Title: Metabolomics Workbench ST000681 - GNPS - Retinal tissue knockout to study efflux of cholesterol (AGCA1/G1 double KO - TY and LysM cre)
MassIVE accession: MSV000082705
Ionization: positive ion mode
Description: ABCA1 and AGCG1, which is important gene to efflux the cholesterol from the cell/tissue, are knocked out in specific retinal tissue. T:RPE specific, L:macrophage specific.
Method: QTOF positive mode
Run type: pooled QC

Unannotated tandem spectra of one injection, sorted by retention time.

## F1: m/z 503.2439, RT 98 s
m/z 473.3449 10000; 473.2628 2861; 503.2452 1263; 59.0624 828; 424.3612 620; 454.2968 568; 471.2689 555; 445.2887 479; 445.1882 396; 407.3350 382; 367.1934 338; 313.2702 320; 471.3802 280; 239.1482 188; 119.0844 184; 389.1266 163; 415.2147 154; 436.2837 130; 454.1841 120; 471.8338 118; 454.3736 107.

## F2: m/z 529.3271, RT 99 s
m/z 473.3433 10000; 473.2632 3142; 59.0632 1285; 529.3250 1191; 503.3695 1053; 503.2454 1052; 424.3599 752; 454.2990 587; 471.2666 580; 407.3382 422; 445.2889 315; 445.3667 310; 313.2709 301; 445.1799 274; 367.2008 257; 239.1507 254; 473.1169 235; 389.1382 234; 454.2778 234; 456.3556 231; 454.1775 226; 503.3029 224; 486.3452 203; 415.2148 171; 471.3956 170; 512.3295 140; 485.3538 123; 445.2187 118.

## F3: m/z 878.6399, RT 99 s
m/z 746.5611 10000; 878.6379 3999; 547.3293 1696; 600.4658 1270; 556.4390 464; 621.3967 451; 679.4068 332; 133.0861 323; 177.1110 280; 415.2584 157; 503.3018 116.

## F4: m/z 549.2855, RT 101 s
m/z 522.3522 10000; 549.2802 4500; 510.3561 3003; 544.3381 2341; 184.0729 1838; 59.0635 1165; 485.2626 1109; 504.3459 628; 544.3670 573; 429.3166 311; 339.2894 298; 119.0861 284; 492.3362 248; 133.0645 241; 146.9801 185; 544.4108 184; 522.2665 152; 544.2700 134; 445.2660 128; 520.7076 124; 504.2592 102; 435.1686 101.

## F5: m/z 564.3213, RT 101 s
m/z 522.3541 10000; 533.2916 8120; 550.3195 7324; 549.2796 4885; 564.3245 3931; 544.3398 3794; 510.3585 2979; 237.1648 2700; 88.1130 2112; 119.0871 1874; 413.1940 1808; 133.0647 1611; 184.0732 1492; 485.2656 1378; 549.3162 1221; 309.1331 1185; 279.1259 1076; 547.2642 1034; 435.1707 788; 235.1484 721; 547.2881 687; 175.0603 545; 504.3470 451; 297.1409 402; 297.1300 394; 550.4324 377; 229.0045 365; 135.0790 359.

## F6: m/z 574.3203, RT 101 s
m/z 557.2870 10000; 279.1594 6611; 119.0864 6323; 522.3553 6045; 574.3240 5259; 533.2905 4192; 549.2869 3750; 149.0226 3743; 550.3145 3521; 564.3158 2932; 205.0847 2776; 544.3397 2426; 423.2209 2385; 510.3542 1946; 421.2031 1548; 413.1922 1458; 564.3843 1035; 133.0650 958; 539.2861 878; 547.2665 847; 550.2778 834; 289.1465 822; 485.2600 765; 237.1612 759; 309.1393 653; 271.1378 635; 279.1241 583; 550.3603 485.

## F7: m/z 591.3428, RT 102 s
m/z 591.3416 10000; 557.2957 9956; 279.1588 6685; 574.3229 4868; 522.3559 4263; 149.0229 3604; 550.3123 3235; 533.2856 3201; 205.0864 2644; 423.2215 2505; 59.0631 2195; 549.2834 2185; 421.2043 2050; 544.3378 1733; 564.3265 1715; 539.2914 1448; 289.1476 1171; 271.1360 1072; 510.3544 1032; 119.0845 975; 574.3945 780; 413.1916 772; 413.2090 751; 547.2635 678; 549.3163 674; 550.3691 672; 309.1354 666; 485.2668 638.

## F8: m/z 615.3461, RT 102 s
m/z 615.3448 10000; 591.3431 8174; 557.2925 4888; 59.0633 2832; 574.3170 2681; 533.2902 1744; 279.1577 1697; 522.3556 1559; 549.2875 1230; 423.2186 1168; 550.3008 1078; 205.0846 995; 564.3228 964; 510.3542 841; 547.2568 734; 544.3491 717; 421.2146 716; 413.1873 711; 574.4272 572; 149.0249 525; 289.1505 432; 533.3342 394; 421.2022 391; 485.2504 332; 591.4518 307; 133.0858 301; 297.1402 297; 539.2693 293.

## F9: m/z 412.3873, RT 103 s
m/z 195.1228 10000; 363.3106 5879; 380.3378 2871; 177.1108 624; 133.0853 609; 282.2820 441; 59.0624 377; 151.0956 371; 283.2610 356; 395.2638 328; 380.2789 215; 376.3279 196; 412.3855 145; 175.1352 129; 251.0530 118; 345.2282 107; 251.0908 103; 300.2917 100.

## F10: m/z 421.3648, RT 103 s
m/z 195.1230 10000; 363.3122 8579; 380.3372 4456; 59.0628 1106; 395.2729 958; 412.2935 659; 177.1133 599; 282.2826 560; 380.2715 538; 412.3893 451; 151.1006 339; 412.2771 317; 352.2126 307; 251.0579 292; 311.1801 289; 412.2297 288; 377.3052 278; 412.3232 249; 311.2553 217; 395.3086 183; 412.3514 166; 143.1201 159; 300.2965 142; 133.0639 142; 171.1367 134; 265.1982 133; 233.2293 125; 395.2318 122.

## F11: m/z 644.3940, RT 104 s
m/z 532.3369 10000; 473.2610 2493; 492.3412 2305; 513.4148 1709; 327.2903 1195; 457.1501 966; 644.3973 799; 146.9821 782; 496.3400 686; 503.2444 665; 513.2097 408; 459.2882 283; 328.2029 275; 435.1688 274; 496.3940 201; 88.1124 193; 249.1097 166; 513.3508 162; 520.2396 140; 513.2923 114; 221.1486 112; 497.3900 112; 133.0844 109; 177.1119 100; 503.3147 100.

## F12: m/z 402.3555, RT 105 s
m/z 385.2935 10000; 402.3590 1672; 283.2635 1299; 343.1926 491; 363.2921 273; 195.1240 270; 299.1900 217; 344.1963 197; 381.1899 191; 368.2767 155; 363.1952 135; 385.2209 129; 353.2720 119; 335.2924 116; 363.2611 115.

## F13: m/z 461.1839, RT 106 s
m/z 385.2939 10000; 283.2625 2698; 402.3586 2590; 343.1954 759; 402.2676 670; 402.2099 255; 401.1490 217; 299.1877 209; 405.1382 201; 195.1209 199; 385.2198 187; 363.2866 179; 344.1971 168; 433.1561 159; 317.2075 144; 59.0655 143; 321.0399 139; 401.2432 139; 303.1674 135; 368.2912 133; 179.1064 116; 303.2271 105; 402.1753 104.

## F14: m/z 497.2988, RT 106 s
m/z 468.3916 10000; 283.1754 6699; 451.3643 3613; 385.2923 1772; 133.0880 723; 177.1137 623; 402.3557 481; 283.2628 371; 239.1473 339; 59.0629 332; 497.3029 293; 433.1467 207; 195.1252 189; 282.2840 167; 184.0746 167; 468.2548 166; 461.2132 164; 461.2758 164; 461.2384 162; 468.3108 158; 461.1839 152; 343.1985 148; 468.3296 146; 479.3416 109; 363.2475 105; 468.2841 105; 221.1400 104.

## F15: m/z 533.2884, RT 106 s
m/z 499.1997 10000; 468.3901 5596; 457.1545 5005; 451.3655 1926; 283.1745 1631; 474.2687 936; 385.2949 717; 497.3402 528; 499.3477 523; 146.9820 508; 497.2915 388; 328.2882 356; 473.2680 316; 499.1238 267; 59.0639 260; 533.2869 250; 119.0861 231; 250.9871 229; 327.2925 222; 393.1854 220; 402.3497 219; 499.4333 198; 402.2796 191; 237.1641 171; 497.2355 135; 497.4333 129; 205.0233 123; 468.2888 118.

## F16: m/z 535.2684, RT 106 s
m/z 499.1973 10000; 533.3433 9805; 535.2702 9717; 59.0638 5425; 457.1497 4062; 468.3893 3721; 474.2717 1907; 451.3646 1338; 283.1771 1216; 518.2630 950; 328.2930 768; 497.3482 764; 146.9828 739; 385.2956 682; 497.2711 482; 473.2678 466; 533.2822 372; 327.2902 350; 119.0873 347; 393.1787 329; 533.2316 300; 402.3596 231; 499.4271 225; 499.3289 215; 435.1725 200; 120.0891 195; 475.2728 188; 237.1667 177.

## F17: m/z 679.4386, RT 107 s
m/z 614.4835 10000; 679.4407 3623; 415.2542 2250; 620.4450 2242; 597.4594 267; 620.3271 233; 535.2591 172; 535.2826 164; 620.3555 141; 533.3469 133; 177.1132 130; 499.1950 116.

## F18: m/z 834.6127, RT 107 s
m/z 790.5921 10000; 834.6154 4343; 591.3577 1620; 614.4852 1224; 679.4366 1108; 635.3890 407; 133.0867 309; 177.1128 289; 620.4423 283; 415.2572 164; 773.5603 133.

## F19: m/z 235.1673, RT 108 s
m/z 235.1649 10000; 220.1244 6616; 179.1090 3523; 57.0735 2491; 205.0968 1785; 220.1536 1339; 133.0707 954; 123.0476 667; 133.0583 347.

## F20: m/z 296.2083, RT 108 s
m/z 149.0232 10000; 205.0852 1456; 279.1629 1290; 235.1626 1209; 220.1241 640; 121.0278 300; 179.1120 154.

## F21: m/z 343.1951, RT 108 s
m/z 151.0957 10000; 343.1954 4099; 319.2847 3579; 336.3145 2793; 149.0246 1412; 279.1603 1043; 336.1268 980; 302.1469 787; 205.0849 698; 133.0857 475; 169.1585 440; 235.1687 336; 163.0731 334; 220.1283 311; 319.1942 310; 235.1485 263; 88.1161 163; 336.2143 159; 336.2408 159; 59.0625 150; 279.2047 145; 119.0237 126; 189.0368 119; 325.2376 104; 56.9705 104; 135.1179 101; 301.1728 100; 301.2291 100.

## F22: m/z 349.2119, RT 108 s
m/z 349.2098 10000; 343.1944 7915; 151.0974 4517; 319.2861 3750; 336.3117 2959; 302.1458 1658; 149.0248 1038; 236.1549 936; 279.1607 829; 205.0863 576; 279.1714 556; 343.2318 517; 235.1693 465; 332.1538 443; 343.2732 382; 220.1292 324; 343.1596 315; 59.0627 284; 319.0982 260; 336.1439 245; 235.1497 223; 169.1640 221; 223.1595 218; 319.2280 217; 325.2733 175; 318.2755 173; 314.2995 172; 296.2210 167.

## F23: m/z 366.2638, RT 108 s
m/z 88.1130 10000; 349.2113 5791; 343.1947 1895; 319.2874 1287; 151.0974 914; 336.3133 803; 366.2626 706; 302.1399 446; 236.1547 435; 279.1634 318; 349.2853 310; 332.1474 290; 336.1328 278; 149.0239 258; 361.2036 179; 319.1303 164; 88.0776 160; 235.1448 155; 221.1306 143; 350.9409 138; 336.2451 135; 101.0616 126; 332.2263 125; 220.1165 123; 349.9666 120; 349.1506 116; 325.2835 116; 331.2507 100.

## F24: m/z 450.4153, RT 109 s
m/z 349.2133 10000; 343.1989 4822; 366.2612 3113; 88.1141 2297; 319.2822 1479; 279.0977 1042; 336.3154 1020; 433.1505 798; 151.0985 710; 282.2904 608; 450.4214 567; 221.1246 556; 302.1488 523; 349.2868 508; 366.1943 455; 279.1649 426; 366.2164 423; 236.1399 392; 236.1577 362; 366.3528 325; 361.2082 291; 343.2776 283; 433.1746 283; 366.3440 260; 349.2599 254; 322.9026 244; 59.0640 231; 361.1903 194.

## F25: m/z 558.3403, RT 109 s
m/z 480.3369 10000; 339.2874 3306; 349.2147 2333; 127.1123 1798; 319.2852 841; 343.1842 662; 343.2012 614; 336.3134 610; 462.2913 581; 366.2527 562; 433.1544 555; 119.0861 451; 184.0709 401; 450.4033 395; 366.2220 360; 417.2935 327; 283.1723 304; 181.0303 289; 349.2800 278; 462.3127 267; 541.2781 255; 291.1582 241; 366.2762 240; 413.1962 239; 279.1640 197; 235.1663 192; 417.3194 192; 175.1362 187.

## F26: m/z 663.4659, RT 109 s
m/z 570.4569 10000; 663.4626 7314; 371.2245 3066; 578.3369 1429; 553.4305 525; 578.4380 311; 512.3591 266; 283.1771 181; 177.1107 176; 578.3752 144; 435.1624 140; 578.4076 137; 370.0530 130; 327.2065 125; 570.3280 111.

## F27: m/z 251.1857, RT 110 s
m/z 59.0512 10000; 251.1856 5737; 149.0249 5449; 121.0293 5352; 233.0465 1898; 130.9774 1423; 153.0719 1154; 149.0578 1139; 215.0236 912; 175.1330 823; 152.0593 575; 153.0596 385; 55.0638 231.

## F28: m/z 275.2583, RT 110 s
m/z 254.2480 10000; 272.2576 6206; 251.0441 1361; 255.1338 797; 255.2339 784; 237.2174 768; 251.1906 615; 185.1609 302; 174.1351 293; 149.0624 271; 153.0706 206; 272.2034 183; 257.2732 178; 177.0584 147; 163.1051 142; 153.1269 137; 149.9750 136; 149.0173 135; 135.1124 129; 233.0394 127; 233.1105 127.

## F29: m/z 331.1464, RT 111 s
m/z 235.1478 10000; 220.1233 5635; 322.2752 3445; 254.2455 2881; 272.2611 2322; 331.1452 1334; 305.2508 921; 314.1501 717; 149.0231 665; 205.0954 576; 322.2246 493; 150.0296 463; 251.0477 445; 91.0535 311; 322.3204 302; 206.0891 292; 223.1453 289; 275.2722 273; 131.0820 256; 223.1529 255; 255.1995 255; 237.1580 245; 173.1086 233; 272.1522 204; 322.2439 191; 317.2050 189; 314.2782 188; 275.0976 176.

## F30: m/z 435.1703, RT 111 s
m/z 435.1668 10000; 229.0013 7041; 235.1484 6587; 220.1245 5898; 183.0406 2988; 165.0313 2162; 322.2748 1573; 254.2509 1439; 331.2097 1368; 331.1471 1223; 272.2572 1024; 379.1082 1019; 117.0101 863; 147.0209 790; 314.1483 594; 205.1030 481; 149.0225 463; 159.0233 391; 223.1467 383; 215.0803 320; 135.0209 314; 322.2173 307; 417.1494 298; 305.2424 253; 219.1140 217; 305.2693 188; 251.0466 178; 281.1136 162.

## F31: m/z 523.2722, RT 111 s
m/z 184.0735 10000; 510.3566 6216; 492.3438 2532; 523.2692 1458; 327.2885 999; 125.0003 814; 59.0627 635; 433.2699 314; 258.1115 235; 163.0172 110.

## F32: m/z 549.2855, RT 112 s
m/z 510.3537 10000; 184.0734 5022; 59.0630 4082; 523.2706 3616; 492.3446 2959; 532.2757 1739; 490.2395 1417; 523.3536 1284; 327.2898 747; 119.0859 740; 489.2346 377; 104.1064 362; 433.2740 347; 120.0882 325; 435.1786 224; 133.0652 217; 229.0052 171; 505.3394 146; 493.2287 134; 412.1884 121; 435.1609 120; 508.7547 117.

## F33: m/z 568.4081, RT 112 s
m/z 510.3550 10000; 549.3001 1584; 568.4086 1312; 184.0733 1279; 492.3443 632; 523.2753 186; 104.1075 176; 532.2780 127; 490.2407 120.

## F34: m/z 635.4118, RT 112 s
m/z 510.3559 10000; 619.4388 8984; 635.4136 5742; 568.4057 879; 492.3468 726; 549.3010 598; 184.0728 527; 341.2688 236; 619.3232 111.

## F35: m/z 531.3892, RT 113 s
m/z 531.3878 10000; 516.3661 4912; 457.2935 1862; 119.0858 662; 413.2620 230; 499.3286 186; 327.2923 171; 179.0316 153; 133.0652 106; 516.3124 94; 509.2260 90; 499.2851 89; 149.0178 89; 514.7077 79; 529.7149 69; 135.0823 67; 307.1157 65; 59.0658 60; 161.0175 60; 516.2683 57; 263.1259 56.

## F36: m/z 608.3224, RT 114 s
m/z 575.4150 10000; 608.3254 8345; 548.3088 1885; 575.3122 947; 532.3399 534; 492.2758 522; 473.2679 431; 489.2346 419; 463.2180 260; 297.2421 236; 104.1079 235; 531.2697 209; 433.2043 146; 548.3738 136; 313.1462 100.

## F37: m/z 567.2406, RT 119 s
m/z 512.3629 10000; 567.2390 1398; 184.0736 1086; 494.3514 954; 185.0771 562; 59.0625 541; 186.0778 403; 329.2999 115.

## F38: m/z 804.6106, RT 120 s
m/z 804.6053 10000; 512.3613 2111; 591.3591 1087; 567.2397 1059; 567.4597 607; 133.0868 352; 316.2863 257; 177.1132 254; 494.3510 184; 787.5724 107; 532.3416 106; 526.2350 104; 274.2750 98; 221.1410 67; 802.0380 63; 567.3557 61; 353.2186 57.

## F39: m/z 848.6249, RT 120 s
m/z 804.6044 10000; 848.6310 9697; 591.3593 1096; 635.3853 936; 512.3631 463; 316.2853 363; 133.0862 321; 567.2408 301; 177.1127 272; 532.3353 218; 567.4604 164; 317.2888 138; 318.2947 136; 804.4871 106; 221.1362 103.

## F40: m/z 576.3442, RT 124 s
m/z 526.4337 10000; 88.1139 7743; 531.2733 4345; 327.2016 3607; 509.1864 1996; 119.0868 1770; 509.4040 1201; 453.1226 780; 397.2028 692; 263.1280 664; 133.0651 379; 177.1122 374; 411.1808 314; 133.0864 292; 223.0522 242; 307.1170 234; 574.4878 220; 283.1756 213; 397.0600 189.

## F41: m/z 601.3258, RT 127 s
m/z 553.2567 10000; 601.3305 2311; 531.2760 1880; 71.0623 1177; 599.3130 763; 219.1740 292; 456.1419 247; 512.2029 239; 419.1866 166; 470.2201 123; 599.4305 112.

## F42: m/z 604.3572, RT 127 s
m/z 553.2578 10000; 604.3624 7739; 601.3300 3369; 74.0982 2131; 531.2720 1713; 599.3151 629; 456.1337 262; 601.4703 238; 119.0871 232; 219.1791 202; 512.1976 200; 419.1840 158; 470.2222 134; 599.3541 117.

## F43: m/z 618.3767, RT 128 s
m/z 618.3801 10000; 88.1137 2076; 604.3654 1118; 553.2574 861; 531.2762 390; 601.3253 333; 599.3121 69; 616.4048 64.

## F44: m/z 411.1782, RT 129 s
m/z 399.3081 10000; 377.3277 1732; 195.1237 1206; 394.3528 1182; 133.0650 711; 386.3976 571; 411.1758 358; 399.2551 163.

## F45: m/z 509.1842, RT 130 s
m/z 443.3346 10000; 509.1859 1852; 438.3795 1221; 421.3521 714; 239.1491 626; 453.1221 358; 433.1517 201; 443.2405 141; 223.0538 134; 492.2224 101; 321.0291 100.

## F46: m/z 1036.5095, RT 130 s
m/z 531.2735 10000; 760.5774 9229; 548.2994 6016; 1036.5077 4568; 632.3875 1772; 547.3324 1411; 397.1998 590; 119.0859 336; 411.1814 291; 263.1262 227; 307.1177 195; 177.1115 148; 489.2173 142; 133.0872 139; 547.2659 120.

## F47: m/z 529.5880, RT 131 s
m/z 524.3693 10000; 184.0729 2542; 198.0901 1796; 430.4268 1281; 139.0171 198; 327.2936 192; 430.3673 139.

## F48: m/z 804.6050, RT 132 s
m/z 677.4824 10000; 672.5242 3936; 804.6013 3389; 459.2812 518; 399.3082 194; 591.3606 187; 274.2752 172; 677.3633 152; 628.4903 133; 557.4469 105; 133.0874 101.

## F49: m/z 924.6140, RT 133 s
m/z 677.4814 10000; 804.6036 7744; 672.5268 3733; 394.3514 1410; 377.3297 680; 591.3683 470; 459.2804 366; 195.1223 345; 274.2794 309; 677.3899 220; 554.2495 207; 804.4535 204; 553.2607 192; 655.4952 182; 787.5904 152; 177.1108 149; 628.4962 146; 557.4506 138; 133.0844 133; 787.5622 131; 677.3278 113.

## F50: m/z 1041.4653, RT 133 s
m/z 677.4813 10000; 804.6036 7974; 553.2566 4275; 672.5310 3459; 394.3523 2793; 1041.4586 1862; 377.3278 1570; 195.1238 661; 510.3550 549; 864.5957 486; 924.4913 479; 924.6469 463; 924.6138 453; 924.5574 437; 804.5360 423; 591.3677 410; 511.3601 352; 804.4567 312; 787.5674 291; 591.3436 226; 804.4984 221; 677.3714 208; 554.2717 178; 804.3665 165; 459.2905 157; 628.4996 146; 924.4473 145; 531.2748 139.

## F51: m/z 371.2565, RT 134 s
m/z 151.0969 10000; 333.3006 3406; 350.3278 2654; 371.2564 1785; 59.0636 822; 266.1745 620; 133.0874 265; 333.1762 167; 353.3277 164; 336.2997 136; 353.2362 131; 129.0551 118.
